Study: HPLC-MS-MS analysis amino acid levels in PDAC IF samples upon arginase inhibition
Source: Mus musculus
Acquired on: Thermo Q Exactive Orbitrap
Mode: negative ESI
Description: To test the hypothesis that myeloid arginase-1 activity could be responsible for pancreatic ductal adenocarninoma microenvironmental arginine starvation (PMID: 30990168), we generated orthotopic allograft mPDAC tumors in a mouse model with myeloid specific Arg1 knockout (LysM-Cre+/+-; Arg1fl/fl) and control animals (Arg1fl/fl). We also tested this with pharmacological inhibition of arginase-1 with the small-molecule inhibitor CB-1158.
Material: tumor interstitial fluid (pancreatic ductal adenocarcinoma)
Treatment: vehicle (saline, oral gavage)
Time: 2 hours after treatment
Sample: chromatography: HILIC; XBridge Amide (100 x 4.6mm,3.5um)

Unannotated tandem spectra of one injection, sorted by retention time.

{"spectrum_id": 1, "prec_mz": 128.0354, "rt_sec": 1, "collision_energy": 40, "moz": [82.0303, 128.0355], "int": [16, 1000]}

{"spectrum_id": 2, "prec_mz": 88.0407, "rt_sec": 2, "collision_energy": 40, "moz": [53.9885, 57.0723, 64.9447, 88.0407], "int": [11, 13, 12, 1000]}

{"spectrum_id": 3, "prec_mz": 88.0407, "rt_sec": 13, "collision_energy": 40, "moz": [50.1501, 75.5430, 88.0407], "int": [12, 15, 1000]}

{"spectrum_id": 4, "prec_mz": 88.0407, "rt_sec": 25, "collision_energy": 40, "moz": [62.5529, 85.0898, 88.0407], "int": [11, 14, 1000]}

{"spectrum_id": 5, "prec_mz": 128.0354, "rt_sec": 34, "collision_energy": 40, "moz": [54.9669, 128.0355], "int": [13, 1000]}

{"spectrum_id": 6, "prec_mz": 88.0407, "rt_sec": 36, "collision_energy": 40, "moz": [52.1084, 62.8437, 75.6602, 88.0407], "int": [15, 15, 17, 1000]}

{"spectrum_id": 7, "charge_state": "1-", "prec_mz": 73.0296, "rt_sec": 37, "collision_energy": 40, "moz": [52.8165, 55.8242, 70.8624], "int": [1000, 847, 834]}

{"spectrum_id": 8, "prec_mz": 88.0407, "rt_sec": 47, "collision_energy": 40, "moz": [55.9555, 71.0137, 88.0407], "int": [14, 13, 1000]}

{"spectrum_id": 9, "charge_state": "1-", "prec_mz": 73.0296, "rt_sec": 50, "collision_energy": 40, "moz": [52.2850, 60.0353, 64.4483, 66.4539], "int": [865, 959, 910, 1000]}

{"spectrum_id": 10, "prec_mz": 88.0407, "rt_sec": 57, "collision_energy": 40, "moz": [61.1225, 83.4678, 88.0407], "int": [13, 16, 1000]}

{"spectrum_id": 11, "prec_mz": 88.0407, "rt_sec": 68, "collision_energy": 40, "moz": [50.4000, 68.0515, 76.1485, 88.0407], "int": [11, 14, 14, 1000]}

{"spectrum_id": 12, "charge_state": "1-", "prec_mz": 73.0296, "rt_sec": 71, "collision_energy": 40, "moz": [52.5043, 53.0765, 65.4716], "int": [901, 873, 1000]}

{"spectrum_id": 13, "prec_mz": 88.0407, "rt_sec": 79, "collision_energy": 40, "moz": [53.3903, 60.1496, 67.4816, 71.5554, 77.1542, 77.8648, 88.0407], "int": [13, 11, 14, 13, 14, 14, 1000]}

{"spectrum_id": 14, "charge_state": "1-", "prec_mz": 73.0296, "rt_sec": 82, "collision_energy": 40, "moz": [55.7933, 58.2333, 60.3848], "int": [1000, 915, 919]}

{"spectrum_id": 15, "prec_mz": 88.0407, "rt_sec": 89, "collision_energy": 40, "moz": [54.8129, 88.0407], "int": [15, 1000]}

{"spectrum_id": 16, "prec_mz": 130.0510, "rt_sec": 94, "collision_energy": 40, "moz": [88.0406, 130.0510], "int": [1000, 302]}

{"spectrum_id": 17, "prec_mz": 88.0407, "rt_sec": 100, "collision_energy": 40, "moz": [53.6393, 60.3391, 82.2147, 88.0407], "int": [15, 15, 15, 1000]}

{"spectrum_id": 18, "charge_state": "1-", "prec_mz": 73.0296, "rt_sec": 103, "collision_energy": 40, "moz": [56.1684, 58.4154], "int": [1000, 871]}

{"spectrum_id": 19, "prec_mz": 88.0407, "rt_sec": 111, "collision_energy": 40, "moz": [51.9684, 62.7684, 71.6643, 88.0407], "int": [13, 12, 15, 1000]}

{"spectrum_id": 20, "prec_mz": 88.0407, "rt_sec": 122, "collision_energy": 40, "moz": [50.9414, 70.9433, 71.0135, 88.0407], "int": [11, 12, 14, 1000]}

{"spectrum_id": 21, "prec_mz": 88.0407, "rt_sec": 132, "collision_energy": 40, "moz": [50.9764, 52.9196, 88.0408], "int": [14, 13, 1000]}

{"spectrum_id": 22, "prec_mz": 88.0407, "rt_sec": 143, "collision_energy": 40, "moz": [68.6910, 76.5186, 88.0407], "int": [14, 14, 1000]}

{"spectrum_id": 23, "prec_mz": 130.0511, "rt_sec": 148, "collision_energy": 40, "moz": [88.0407, 130.0512], "int": [1000, 177]}

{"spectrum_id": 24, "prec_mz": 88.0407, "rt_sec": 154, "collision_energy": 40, "moz": [58.1063, 61.1566, 62.5108, 88.0407], "int": [12, 12, 11, 1000]}

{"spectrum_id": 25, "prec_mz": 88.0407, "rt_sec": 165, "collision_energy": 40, "moz": [51.7275, 54.0772, 55.6474, 66.1260, 66.1981, 71.0139, 76.8380, 88.0407], "int": [12, 12, 12, 13, 14, 20, 14, 1000]}

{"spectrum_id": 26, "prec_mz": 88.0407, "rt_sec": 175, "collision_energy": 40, "moz": [53.1956, 88.0408], "int": [10, 1000]}

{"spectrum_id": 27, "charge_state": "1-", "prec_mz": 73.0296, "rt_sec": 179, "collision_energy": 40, "moz": [62.2281], "int": [1000]}

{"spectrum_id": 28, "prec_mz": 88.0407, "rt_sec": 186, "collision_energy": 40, "moz": [71.2984, 72.3623, 80.5710, 88.0407], "int": [14, 14, 13, 1000]}

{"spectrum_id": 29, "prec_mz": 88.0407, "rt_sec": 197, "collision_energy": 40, "moz": [54.7965, 60.5249, 70.4823, 71.0139, 78.9638, 81.4290, 88.0407], "int": [10, 11, 14, 16, 15, 12, 1000]}

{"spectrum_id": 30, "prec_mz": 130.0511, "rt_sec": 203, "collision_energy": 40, "moz": [88.0408, 130.0514], "int": [1000, 195]}

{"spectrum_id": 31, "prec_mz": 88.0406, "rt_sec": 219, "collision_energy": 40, "moz": [82.9043, 88.0407], "int": [9, 1000]}

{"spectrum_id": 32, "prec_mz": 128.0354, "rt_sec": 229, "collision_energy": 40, "moz": [104.1172, 128.0356], "int": [15, 1000]}

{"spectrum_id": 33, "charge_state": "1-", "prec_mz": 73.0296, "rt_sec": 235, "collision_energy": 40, "moz": [55.8578], "int": [1000]}

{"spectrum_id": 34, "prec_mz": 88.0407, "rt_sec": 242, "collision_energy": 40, "moz": [57.8276, 70.4438, 88.0407], "int": [11, 12, 1000]}

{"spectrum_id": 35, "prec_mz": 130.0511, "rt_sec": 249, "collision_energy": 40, "moz": [88.0406, 130.0509], "int": [1000, 412]}

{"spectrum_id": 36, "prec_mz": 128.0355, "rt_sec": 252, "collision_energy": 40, "moz": [54.0050, 128.0355], "int": [12, 1000]}

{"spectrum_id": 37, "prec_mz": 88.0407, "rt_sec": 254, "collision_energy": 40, "moz": [51.5412, 66.3979, 71.0142, 77.9024, 88.0407], "int": [11, 15, 23, 13, 1000]}

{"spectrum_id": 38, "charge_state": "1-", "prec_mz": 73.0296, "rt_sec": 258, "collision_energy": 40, "moz": [57.8476], "int": [1000]}

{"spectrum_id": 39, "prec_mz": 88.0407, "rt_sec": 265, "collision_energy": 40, "moz": [54.2440, 61.5313, 71.8705, 75.1343, 75.2330, 76.3601, 79.8837, 86.3647, 88.0408], "int": [10, 12, 10, 12, 11, 13, 13, 13, 1000]}

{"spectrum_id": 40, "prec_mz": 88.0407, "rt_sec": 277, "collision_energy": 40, "moz": [70.5945, 84.5048, 88.0407], "int": [13, 12, 1000]}

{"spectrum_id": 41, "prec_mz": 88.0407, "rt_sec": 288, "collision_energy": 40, "moz": [51.1486, 55.7614, 56.4658, 78.1283, 88.0407], "int": [11, 11, 14, 18, 1000]}

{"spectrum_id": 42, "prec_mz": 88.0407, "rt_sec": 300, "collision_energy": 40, "moz": [50.9422, 57.4808, 60.6030, 65.8510, 71.0141, 79.8014, 88.0407], "int": [11, 12, 11, 12, 17, 12, 1000]}

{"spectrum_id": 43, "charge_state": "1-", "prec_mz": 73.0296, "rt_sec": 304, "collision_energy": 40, "moz": [50.9767], "int": [1000]}

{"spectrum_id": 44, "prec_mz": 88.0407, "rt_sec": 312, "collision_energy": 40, "moz": [62.3839, 70.5224, 88.0407], "int": [13, 12, 1000]}

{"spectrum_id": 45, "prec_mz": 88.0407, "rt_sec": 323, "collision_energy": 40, "moz": [64.3718, 86.1508, 88.0407], "int": [11, 11, 1000]}

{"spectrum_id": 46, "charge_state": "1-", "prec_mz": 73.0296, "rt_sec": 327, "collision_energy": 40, "moz": [50.2437, 52.7350, 54.0784, 54.2636, 63.1533], "int": [857, 902, 768, 891, 1000]}

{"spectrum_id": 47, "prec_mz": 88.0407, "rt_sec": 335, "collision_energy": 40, "moz": [50.2080, 65.4866, 78.4030, 88.0407], "int": [10, 14, 12, 1000]}

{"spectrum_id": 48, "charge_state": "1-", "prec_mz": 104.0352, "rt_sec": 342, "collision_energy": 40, "moz": [74.0248, 80.0900], "int": [1000, 545]}

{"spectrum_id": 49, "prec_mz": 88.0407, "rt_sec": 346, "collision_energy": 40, "moz": [57.7415, 64.6445, 68.8261, 88.0407], "int": [14, 12, 13, 1000]}

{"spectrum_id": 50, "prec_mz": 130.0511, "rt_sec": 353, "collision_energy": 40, "moz": [88.0407], "int": [1000]}

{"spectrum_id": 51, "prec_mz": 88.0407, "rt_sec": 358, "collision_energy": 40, "moz": [63.8409, 64.8050, 67.6416, 82.8091, 88.0407], "int": [13, 10, 14, 11, 1000]}
